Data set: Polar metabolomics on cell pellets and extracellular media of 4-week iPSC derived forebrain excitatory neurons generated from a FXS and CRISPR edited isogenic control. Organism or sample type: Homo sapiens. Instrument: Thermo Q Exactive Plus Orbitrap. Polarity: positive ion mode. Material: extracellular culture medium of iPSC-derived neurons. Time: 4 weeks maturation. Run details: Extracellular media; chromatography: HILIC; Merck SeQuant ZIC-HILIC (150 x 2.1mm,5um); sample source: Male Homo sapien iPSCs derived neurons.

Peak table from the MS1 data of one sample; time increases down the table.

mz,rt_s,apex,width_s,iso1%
175.087,264,4.2e4,9,-
221.121,265,6.9e5,20,-
114.111,265,1.7e5,107,-
261.134,265,5.9e4,10,-
136.112,265,4.8e4,19,-
168.102,265,4.6e4,20,-
110.080,265,4.4e4,19,-
264.082,267,1.4e5,21,-
134.118,267,1.1e5,26,-
264.144,267,5.5e4,26,-
242.100,268,6.3e5,24,11
453.343,268,5.1e4,26,-
202.108,270,3.8e5,31,-
222.122,270,8.0e4,17,-
152.057,270,7.5e4,17,-
159.076,270,7.0e4,31,-
328.139,270,6.7e4,19,-
138.086,270,6.3e4,11,-
156.150,270,6.1e4,70,-
286.238,270,5.4e4,9,-
188.129,270,5.3e4,10,-
245.095,271,8.0e5,23,13
167.118,271,6.2e4,39,-
209.103,272,1.5e5,36,-
213.160,272,7.1e4,76,-
398.232,274,6.7e4,47,-
206.081,274,6.5e4,17,-
183.113,274,6.4e4,24,-
119.090,274,5.3e4,31,-
176.101,274,5.0e4,9,-
164.067,275,2.3e5,90,-
154.990,275,2.0e5,66,-
284.961,275,5.6e4,39,-
290.269,275,5.3e4,10,-
136.048,277,2.9e5,10,-
210.197,277,2.6e5,125,-
110.060,277,2.1e5,43,-
340.259,277,8.2e4,53,-
186.076,277,6.8e4,17,-
155.101,277,6.5e4,64,-
250.043,278,1.5e5,6,-
157.134,278,1.5e5,96,-
138.103,280,4.8e5,198,-
146.118,280,3.7e5,21,-
123.041,280,3.0e5,90,-
195.088,280,1.4e5,152,-
133.061,280,6.8e4,60,-
85.077,281,7.8e5,84,-
149.082,281,7.6e5,159,-
258.170,281,6.2e5,13,-
275.075,281,2.2e5,14,-
157.097,281,2.0e5,149,-
235.080,281,1.8e5,10,-
277.199,281,1.8e5,148,-
267.077,281,1.6e5,13,-
101.108,281,1.5e5,151,-
100.040,281,1.5e5,44,-
226.024,281,1.5e5,6,-
156.113,281,1.1e5,17,-
455.185,281,1.1e5,6,-
267.174,282,4.3e5,11,-
141.139,282,3.0e5,87,-
173.100,282,2.3e5,78,-
140.038,282,1.9e5,7,-
194.104,282,1.8e5,10,-
227.085,282,1.8e5,21,-
146.081,284,4.3e5,23,-
77.039,285,5.8e5,6,-
120.066,285,5.3e5,20,-
209.095,285,4.3e5,6,-
298.114,285,3.3e5,16,-
260.072,285,3.0e5,11,-
168.077,285,2.2e5,286,-
119.073,287,6.9e5,10,-
123.075,287,3.5e5,13,-
259.069,287,3.3e5,7,-
237.087,288,7.1e5,13,-
179.064,288,4.0e5,17,-
75.100,288,3.8e5,155,-
92.058,288,2.7e5,16,-
141.102,288,2.6e5,195,-
192.102,289,8.0e5,16,-
518.213,289,6.6e5,14,-
144.982,289,6.3e5,131,-
294.155,289,4.2e5,16,-
387.085,289,3.9e5,14,-
462.076,289,2.4e5,21,-
394.160,289,2.3e5,17,-
79.054,289,2.1e5,17,-
148.087,291,8.2e5,7,-
397.111,291,8.2e5,10,-
77.039,291,7.4e5,8,-
440.094,291,7.3e5,17,-
132.081,291,6.1e5,14,-
409.066,291,3.9e5,13,-
141.077,291,2.9e5,162,-
141.066,291,2.9e5,190,-
161.082,291,2.8e5,176,-
106.065,291,2.7e5,16,-
93.070,292,6.6e5,14,-
